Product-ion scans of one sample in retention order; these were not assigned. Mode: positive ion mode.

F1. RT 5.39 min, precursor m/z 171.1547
[55.056]=0.25
[67.056]=0.05
[69.036]=0.03
[72.047]=1.00
[83.088]=0.35
[89.074]=0.85
[89.943]=0.07
[93.073]=0.08
[100.115]=0.06
[107.089]=0.05
[107.954]=0.04
[111.084]=0.14
[113.063]=0.05
[118.838]=0.03
[125.100]=0.07
[130.971]=0.06
[148.982]=0.04
[171.154]=0.93

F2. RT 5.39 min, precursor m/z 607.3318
[60.088]=0.02
[105.967]=0.02
[120.085]=0.03
[122.064]=0.02
[124.080]=0.18
[136.080]=0.04
[136.116]=0.02
[138.096]=0.05
[164.075]=0.12
[180.107]=1.00
[182.086]=0.04
[287.148]=0.04
[303.179]=0.36
[315.146]=0.02
[482.241]=0.14

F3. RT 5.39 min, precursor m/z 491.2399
[55.056]=0.04
[67.056]=0.12
[69.072]=0.07
[70.031]=0.07
[79.057]=0.09
[81.072]=0.08
[88.042]=1.00
[91.057]=0.11
[93.073]=0.09
[95.088]=0.10
[97.068]=0.06
[105.073]=0.12
[107.052]=0.05
[107.089]=0.06
[109.068]=0.06
[109.104]=0.07
[119.089]=0.12
[120.015]=0.10
[120.031]=0.04
[121.105]=0.06
[131.090]=0.05
[133.105]=0.09
[147.121]=0.07
[151.027]=0.04
[171.956]=0.04
[402.189]=0.29
[491.238]=0.19

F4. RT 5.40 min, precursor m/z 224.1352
[51.080]=0.01
[53.040]=0.02
[58.067]=0.16
[60.083]=0.10
[77.041]=0.03
[79.057]=0.22
[89.051]=0.01
[91.057]=0.21
[93.073]=0.72
[95.052]=0.05
[96.941]=0.02
[105.048]=0.03
[113.967]=0.07
[116.928]=0.02
[119.053]=0.07
[121.068]=0.20
[141.963]=0.02
[155.979]=0.02
[157.887]=0.02
[159.974]=0.02
[165.060]=0.39
[167.127]=0.01
[200.978]=0.02
[224.135]=1.00

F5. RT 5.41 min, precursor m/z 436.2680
[55.056]=0.60
[67.056]=0.40
[69.072]=0.21
[71.052]=0.14
[79.057]=0.28
[81.072]=0.54
[83.052]=0.28
[83.088]=0.45
[91.057]=0.17
[93.073]=0.36
[95.088]=0.33
[97.068]=0.35
[97.104]=0.73
[107.089]=0.45
[117.073]=0.18
[121.105]=0.35
[125.100]=1.00
[131.090]=0.35
[135.085]=0.21
[135.121]=0.14
[149.100]=0.26
[149.137]=0.15
[159.122]=0.19
[167.112]=0.20
[171.107]=0.22
[177.133]=0.14
[185.123]=0.48
[189.118]=0.70
[195.107]=0.28
[195.144]=0.59
[213.118]=0.23
[213.155]=0.60
[355.222]=0.41
[383.215]=0.18
[383.257]=0.57
[401.225]=0.81

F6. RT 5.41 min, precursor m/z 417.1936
[69.072]=0.06
[79.056]=0.08
[81.072]=0.11
[84.039]=0.04
[85.067]=0.06
[85.982]=0.05
[91.057]=0.04
[93.073]=0.07
[95.088]=0.07
[96.916]=0.05
[105.074]=0.05
[107.052]=1.00
[123.085]=0.06
[130.069]=0.90
[144.086]=0.08
[146.064]=0.21
[154.070]=0.05
[167.075]=0.08
[188.076]=0.36
[200.077]=0.08
[206.103]=0.12
[222.096]=0.04
[234.098]=0.24
[236.114]=0.16
[247.930]=0.04
[253.935]=0.05
[265.267]=0.05
[294.121]=0.74
[310.030]=0.05
[311.149]=0.55
[340.143]=0.04
[366.012]=0.05
[366.160]=0.05
[382.041]=0.05
[382.245]=0.06
[400.166]=0.29

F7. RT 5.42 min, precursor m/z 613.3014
[55.056]=0.05
[81.072]=0.08
[85.067]=0.05
[93.073]=0.08
[95.088]=0.10
[105.073]=0.10
[107.089]=0.10
[109.105]=0.05
[119.089]=0.09
[121.105]=0.05
[126.026]=0.68
[131.090]=0.08
[133.105]=0.08
[143.090]=0.06
[145.106]=0.10
[147.121]=0.06
[157.106]=0.09
[159.122]=0.11
[171.122]=0.07
[183.122]=0.07
[185.138]=0.09
[199.154]=0.12
[208.070]=0.13
[209.139]=0.23
[211.154]=0.06
[213.170]=0.12
[223.155]=0.05
[227.150]=0.15
[227.186]=0.07
[319.251]=0.20
[337.262]=0.36
[462.281]=1.00
[480.292]=0.57
[498.303]=0.44
[516.315]=0.18
[533.343]=0.05

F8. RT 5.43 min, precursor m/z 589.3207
[108.084]=0.05
[121.092]=0.04
[173.112]=0.02
[211.130]=0.10
[212.992]=0.02
[224.138]=0.04
[225.147]=0.02
[227.124]=0.03
[251.123]=0.02
[253.141]=0.02
[255.121]=0.03
[290.175]=0.02
[297.132]=0.05
[299.148]=0.12
[301.163]=0.04
[304.155]=0.04
[316.154]=0.03
[318.169]=0.09
[330.171]=0.03
[332.188]=0.07
[333.193]=0.44
[346.201]=1.00
[348.217]=0.30
[386.196]=0.03
[388.212]=0.03
[392.210]=0.09
[404.204]=0.03
[405.216]=0.09
[406.224]=0.23
[421.248]=0.06
[450.216]=0.03
[464.232]=0.94
[465.240]=0.40
[466.247]=0.04
[579.689]=0.03
[589.319]=0.89

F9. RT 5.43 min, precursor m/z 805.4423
[107.052]=0.02
[120.084]=0.03
[121.093]=0.01
[124.080]=0.10
[136.080]=0.11
[138.096]=0.05
[164.076]=0.19
[166.091]=0.03
[180.107]=0.80
[211.129]=0.04
[225.145]=0.05
[258.120]=0.02
[269.136]=0.02
[271.153]=0.03
[272.137]=0.13
[283.153]=0.04
[284.136]=0.06
[285.169]=0.06
[303.180]=0.28
[330.168]=0.02
[343.175]=1.00
[344.183]=0.14
[409.224]=0.06
[411.241]=0.01
[437.219]=0.01
[466.247]=0.03
[467.257]=0.02
[468.263]=0.09
[574.308]=0.01
[591.335]=0.29
[593.353]=0.07
[668.354]=0.05
[699.396]=0.03
[805.441]=0.04

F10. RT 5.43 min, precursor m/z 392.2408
[55.056]=0.40
[57.035]=0.16
[59.051]=0.22
[67.056]=0.34
[69.036]=0.11
[69.072]=0.24
[71.051]=0.19
[79.057]=0.26
[81.072]=0.45
[85.067]=0.11
[91.057]=0.16
[93.073]=0.23
[95.088]=0.36
[97.068]=1.00
[97.104]=0.14
[99.047]=0.37
[101.063]=0.47
[105.073]=0.13
[107.089]=0.19
[109.068]=0.52
[109.105]=0.21
[111.048]=0.16
[111.084]=0.22
[113.063]=0.59
[115.079]=0.30
[119.090]=0.18
[121.105]=0.21
[123.084]=0.50
[127.080]=0.12
[131.074]=0.26
[133.105]=0.10
[137.100]=0.14
[141.095]=0.10
[149.101]=0.10
[169.091]=0.33
[275.209]=0.20

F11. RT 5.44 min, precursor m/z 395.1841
[55.056]=0.01
[81.072]=0.01
[95.089]=0.01
[105.073]=0.01
[107.052]=0.01
[107.089]=0.01
[119.090]=0.01
[124.080]=0.01
[172.092]=0.07
[198.072]=0.02
[199.080]=0.02
[200.088]=0.04
[212.113]=0.02
[216.084]=0.07
[226.129]=0.03
[243.095]=1.00
[244.079]=0.01
[244.102]=0.09
[257.111]=0.02
[271.129]=0.04
[272.136]=0.04
[287.123]=0.02
[288.130]=0.73
[289.138]=0.14

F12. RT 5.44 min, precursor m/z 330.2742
[55.056]=0.44
[67.056]=0.27
[69.072]=0.15
[71.088]=0.50
[79.057]=0.22
[81.072]=0.39
[83.052]=0.11
[83.088]=0.29
[91.057]=0.14
[93.073]=0.32
[95.088]=0.26
[97.068]=0.09
[97.104]=0.57
[99.083]=0.53
[105.073]=0.12
[107.053]=0.14
[107.089]=0.29
[109.068]=0.09
[109.105]=0.08
[119.090]=0.09
[121.105]=0.11
[123.084]=0.08
[125.100]=0.49
[133.105]=0.12
[135.121]=0.08
[149.137]=0.07
[151.116]=0.26
[161.137]=0.12
[163.117]=0.12
[171.107]=0.14
[179.149]=0.17
[189.118]=0.65
[259.212]=0.10
[277.196]=0.11
[277.225]=1.00
[295.236]=0.31

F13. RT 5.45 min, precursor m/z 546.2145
[69.036]=0.09
[79.057]=0.02
[95.052]=0.03
[95.088]=0.01
[97.031]=0.02
[105.037]=1.00
[107.052]=0.39
[109.031]=0.01
[127.043]=0.07
[145.106]=0.01
[231.073]=0.04
[249.083]=0.03
[267.094]=0.30
[413.317]=0.02
[431.329]=0.03

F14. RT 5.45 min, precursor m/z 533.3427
[55.056]=0.07
[79.057]=0.06
[81.072]=0.13
[85.067]=0.08
[91.057]=0.09
[93.073]=0.11
[95.088]=0.15
[105.073]=0.18
[107.089]=0.15
[108.015]=0.08
[109.105]=0.08
[119.089]=0.14
[121.105]=0.08
[126.026]=1.00
[131.090]=0.10
[133.105]=0.13
[135.121]=0.07
[145.106]=0.13
[147.121]=0.11
[157.106]=0.15
[159.122]=0.16
[161.138]=0.08
[171.122]=0.07
[185.138]=0.08
[199.155]=0.10
[208.070]=0.12
[209.139]=0.19
[211.154]=0.07
[213.170]=0.09
[227.149]=0.12
[319.251]=0.14
[337.262]=0.24
[355.274]=0.07
[462.281]=0.81
[480.292]=0.91
[498.305]=0.17

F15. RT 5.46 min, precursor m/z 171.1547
[55.056]=0.25
[72.047]=1.00
[83.088]=0.37
[89.074]=0.78
[89.943]=0.04
[93.073]=0.03
[100.115]=0.04
[107.089]=0.04
[111.084]=0.10
[113.063]=0.05
[125.065]=0.03
[125.100]=0.06
[130.970]=0.07
[148.981]=0.07
[149.862]=0.03
[171.154]=0.91

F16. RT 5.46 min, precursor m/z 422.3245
[55.056]=0.24
[57.035]=0.14
[67.056]=0.86
[69.072]=0.21
[71.088]=0.14
[79.057]=0.25
[81.072]=0.60
[83.052]=0.10
[83.088]=0.23
[91.057]=0.19
[93.073]=0.49
[95.089]=0.28
[97.068]=0.22
[97.104]=0.13
[99.083]=0.11
[105.073]=0.15
[107.089]=0.28
[109.105]=0.57
[119.089]=0.15
[121.105]=0.20
[123.084]=0.11
[125.100]=0.13
[131.089]=0.10
[133.105]=0.19
[135.121]=0.11
[149.137]=0.16
[155.111]=0.13
[159.122]=0.20
[173.123]=0.27
[177.133]=0.15
[195.144]=0.13
[229.151]=1.00
[269.183]=0.74
[277.224]=0.33
[351.264]=0.35
[369.275]=0.22

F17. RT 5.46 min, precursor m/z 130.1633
[55.086]=0.01
[55.929]=0.01
[57.072]=0.08
[74.026]=0.07
[74.099]=0.09
[78.001]=0.05
[84.047]=0.04
[84.083]=0.05
[86.009]=0.02
[87.007]=0.17
[88.115]=0.49
[103.057]=0.02
[113.967]=0.04
[130.163]=1.00

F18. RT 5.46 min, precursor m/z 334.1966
[53.040]=0.05
[55.056]=0.20
[57.035]=0.22
[59.051]=0.21
[67.056]=0.14
[69.072]=0.29
[71.051]=0.10
[73.067]=0.09
[79.057]=0.21
[81.072]=0.22
[85.031]=0.07
[85.067]=0.10
[91.057]=0.07
[93.073]=0.11
[95.052]=0.09
[95.088]=0.33
[97.068]=1.00
[99.047]=0.21
[99.083]=0.07
[101.063]=0.41
[109.068]=0.29
[111.047]=0.13
[111.084]=0.18
[113.063]=0.38
[115.079]=0.23
[123.084]=0.20
[125.064]=0.09
[127.079]=0.05
[131.075]=0.34
[137.100]=0.06
[141.095]=0.08
[149.065]=0.16
[155.112]=0.07
[169.091]=0.15
[171.107]=0.11
[334.196]=0.08

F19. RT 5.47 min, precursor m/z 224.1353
[53.041]=0.03
[56.944]=0.02
[58.067]=0.12
[60.083]=0.09
[77.041]=0.03
[79.057]=0.17
[91.057]=0.15
[93.073]=0.65
[95.052]=0.04
[105.048]=0.04
[113.967]=0.06
[119.052]=0.07
[121.068]=0.19
[141.962]=0.02
[155.980]=0.03
[155.993]=0.01
[159.974]=0.03
[165.060]=0.34
[177.963]=0.02
[200.979]=0.04
[216.243]=0.02
[224.135]=1.00

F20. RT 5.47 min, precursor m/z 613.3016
[55.056]=0.05
[79.057]=0.04
[81.072]=0.09
[93.073]=0.06
[95.088]=0.07
[105.073]=0.11
[107.089]=0.10
[109.104]=0.04
[119.089]=0.10
[121.105]=0.05
[126.026]=0.72
[131.090]=0.06
[133.105]=0.08
[143.090]=0.07
[145.106]=0.08
[147.121]=0.07
[157.106]=0.12
[159.122]=0.12
[171.122]=0.08
[183.123]=0.08
[185.138]=0.12
[199.154]=0.13
[208.070]=0.15
[209.139]=0.24
[211.155]=0.07
[213.170]=0.12
[225.171]=0.05
[227.150]=0.17
[227.185]=0.08
[241.202]=0.05
[319.252]=0.20
[337.262]=0.35
[462.281]=1.00
[480.292]=0.54
[498.303]=0.44
[516.314]=0.17

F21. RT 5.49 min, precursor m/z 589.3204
[108.084]=0.04
[120.084]=0.02
[121.092]=0.03
[173.113]=0.03
[211.129]=0.10
[224.138]=0.02
[225.144]=0.02
[239.126]=0.02
[240.133]=0.02
[253.141]=0.03
[255.121]=0.02
[297.133]=0.03
[299.148]=0.11
[301.166]=0.06
[316.156]=0.03
[318.170]=0.11
[331.177]=0.05
[332.185]=0.08
[333.194]=0.45
[345.194]=0.02
[346.202]=0.91
[347.207]=0.02
[348.217]=0.34
[362.235]=0.03
[374.198]=0.02
[386.198]=0.02
[392.208]=0.11
[404.209]=0.03
[405.216]=0.09
[406.224]=0.24
[421.249]=0.06
[447.231]=0.04
[464.232]=0.81
[465.240]=0.46
[466.246]=0.06
[589.320]=1.00

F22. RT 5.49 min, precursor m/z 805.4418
[107.052]=0.02
[120.084]=0.03
[121.092]=0.01
[124.080]=0.12
[136.080]=0.11
[138.095]=0.05
[162.096]=0.03
[164.076]=0.21
[166.091]=0.03
[180.107]=0.78
[211.129]=0.05
[212.136]=0.01
[225.145]=0.05
[258.120]=0.03
[269.137]=0.02
[271.152]=0.04
[272.136]=0.12
[283.153]=0.04
[284.136]=0.07
[285.167]=0.07
[303.179]=0.30
[330.166]=0.02
[343.175]=1.00
[344.183]=0.15
[390.203]=0.01
[409.226]=0.07
[437.221]=0.01
[466.247]=0.02
[467.255]=0.02
[468.264]=0.09
[574.309]=0.03
[591.335]=0.34
[593.354]=0.09
[668.356]=0.04
[699.398]=0.05
[805.441]=0.05

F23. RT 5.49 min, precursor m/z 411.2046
[67.056]=0.01
[106.068]=0.14
[107.076]=0.01
[120.084]=0.01
[121.032]=0.18
[148.080]=0.36
[150.059]=0.02
[164.075]=0.01
[166.091]=1.00
[168.107]=0.01
[192.071]=0.02
[198.098]=0.02
[209.068]=0.01
[224.114]=0.05
[226.093]=0.05
[240.109]=0.01
[268.105]=0.07
[273.168]=0.20
[278.227]=0.01
[286.116]=0.17
[291.179]=0.23
[305.159]=0.01
[375.181]=0.02
[393.193]=0.03
[411.201]=0.02

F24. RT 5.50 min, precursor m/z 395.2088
[67.056]=0.02
[69.072]=0.02
[71.051]=0.03
[79.057]=0.03
[81.036]=0.02
[81.072]=0.04
[91.057]=0.03
[93.073]=0.03
[95.088]=0.02
[97.068]=0.03
[105.073]=0.02
[107.052]=0.04
[107.089]=0.03
[119.090]=0.02
[120.085]=0.05
[124.080]=0.06
[131.089]=0.02
[137.063]=0.03
[145.106]=0.02
[155.076]=0.02
[165.024]=0.02
[196.119]=0.03
[198.098]=0.05
[199.106]=0.03
[201.168]=0.02
[212.113]=0.11
[226.130]=0.10
[243.095]=0.09
[254.124]=0.06
[257.112]=0.05
[270.120]=0.04
[271.128]=0.18
[272.136]=1.00
[288.131]=0.07
[372.962]=0.02
[395.209]=0.18

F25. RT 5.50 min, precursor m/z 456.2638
[69.072]=0.03
[79.056]=0.03
[81.901]=0.03
[98.082]=0.02
[106.068]=0.08
[109.105]=0.03
[121.032]=0.20
[132.101]=0.02
[141.045]=0.02
[148.080]=0.36
[166.091]=1.00
[192.071]=0.03
[198.098]=0.03
[220.987]=0.03
[226.093]=0.07
[243.093]=0.03
[268.106]=0.05
[273.168]=0.23
[286.116]=0.21
[291.178]=0.22
[314.191]=0.03
[342.769]=0.03
[393.191]=0.08
[411.204]=0.16
[424.850]=0.03

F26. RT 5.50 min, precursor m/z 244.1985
[55.056]=0.10
[57.072]=0.05
[59.062]=0.02
[67.056]=0.06
[69.072]=0.12
[71.051]=0.03
[71.088]=0.04
[79.057]=0.04
[81.072]=0.15
[83.088]=0.16
[85.068]=0.02
[93.073]=0.08
[95.089]=0.10
[97.068]=0.05
[97.104]=0.09
[100.078]=0.02
[107.089]=0.09
[109.104]=0.03
[110.100]=0.03
[111.084]=0.04
[121.105]=0.09
[123.085]=0.02
[123.120]=0.02
[125.100]=0.03
[131.090]=0.04
[163.153]=0.15
[169.091]=0.03
[173.138]=0.04
[180.180]=0.19
[181.164]=0.05
[198.192]=0.03
[226.187]=1.00
[227.134]=0.02
[230.163]=0.02

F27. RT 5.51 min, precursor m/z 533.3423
[55.056]=0.05
[67.056]=0.05
[81.072]=0.09
[93.073]=0.08
[95.088]=0.09
[105.073]=0.10
[107.089]=0.10
[108.015]=0.05
[109.105]=0.05
[119.089]=0.12
[121.105]=0.06
[126.026]=0.74
[131.089]=0.07
[133.105]=0.08
[135.121]=0.05
[143.090]=0.08
[145.106]=0.10
[147.122]=0.08
[157.106]=0.11
[159.122]=0.13
[161.137]=0.05
[171.122]=0.08
[183.123]=0.07
[185.138]=0.10
[199.154]=0.11
[208.070]=0.12
[209.139]=0.18
[211.155]=0.06
[213.170]=0.09
[227.150]=0.14
[227.186]=0.06
[319.252]=0.13
[337.262]=0.29
[462.281]=1.00
[480.292]=0.46
[498.303]=0.18

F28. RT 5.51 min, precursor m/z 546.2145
[69.036]=0.07
[77.041]=0.02
[79.057]=0.03
[93.073]=0.01
[95.052]=0.02
[95.089]=0.01
[97.031]=0.01
[99.047]=0.01
[105.037]=1.00
[107.052]=0.34
[107.089]=0.01
[119.089]=0.01
[123.048]=0.01
[127.043]=0.08
[145.054]=0.01
[151.081]=0.01
[231.071]=0.04
[249.084]=0.03
[267.094]=0.31
[395.307]=0.02
[413.315]=0.01
[431.329]=0.01

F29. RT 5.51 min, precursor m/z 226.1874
[55.056]=0.22
[56.007]=0.04
[57.072]=0.12
[58.945]=0.07
[67.056]=0.15
[69.072]=0.14
[74.940]=0.05
[79.057]=0.11
[81.072]=0.19
[83.088]=0.23
[86.062]=0.05
[93.073]=0.14
[95.088]=0.16
[97.104]=0.09
[107.089]=0.13
[114.960]=0.21
[115.968]=0.15
[116.976]=0.56
[117.983]=0.66
[121.105]=0.12
[124.116]=0.05
[131.089]=0.06
[132.971]=0.08
[139.992]=0.07
[141.000]=0.06
[143.963]=0.15
[161.974]=0.58
[163.153]=0.20
[177.845]=0.05
[180.180]=0.36
[181.165]=0.07
[184.991]=0.05
[191.119]=0.05
[198.192]=0.06
[213.916]=0.05
[226.187]=1.00

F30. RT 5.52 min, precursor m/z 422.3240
[55.056]=0.36
[57.035]=0.18
[67.056]=0.83
[69.072]=0.17
[71.088]=0.23
[79.057]=0.22
[81.072]=0.56
[83.088]=0.26
[91.057]=0.12
[93.073]=0.38
[95.089]=0.27
[97.104]=0.24
[99.084]=0.23
[107.089]=0.20
[109.105]=0.56
[119.089]=0.15
[123.121]=0.16
[125.100]=0.19
[133.105]=0.13
[135.121]=0.12
[149.137]=0.16
[155.111]=0.16
[159.122]=0.16
[161.137]=0.16
[173.123]=0.37
[177.133]=0.24
[179.148]=0.18
[189.118]=0.23
[195.144]=0.27
[215.171]=0.12
[229.150]=1.00
[269.183]=0.56
[277.225]=0.52
[295.236]=0.15
[351.264]=0.19
[369.274]=0.11

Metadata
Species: Mus musculus
Acquired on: Q Exactive
Data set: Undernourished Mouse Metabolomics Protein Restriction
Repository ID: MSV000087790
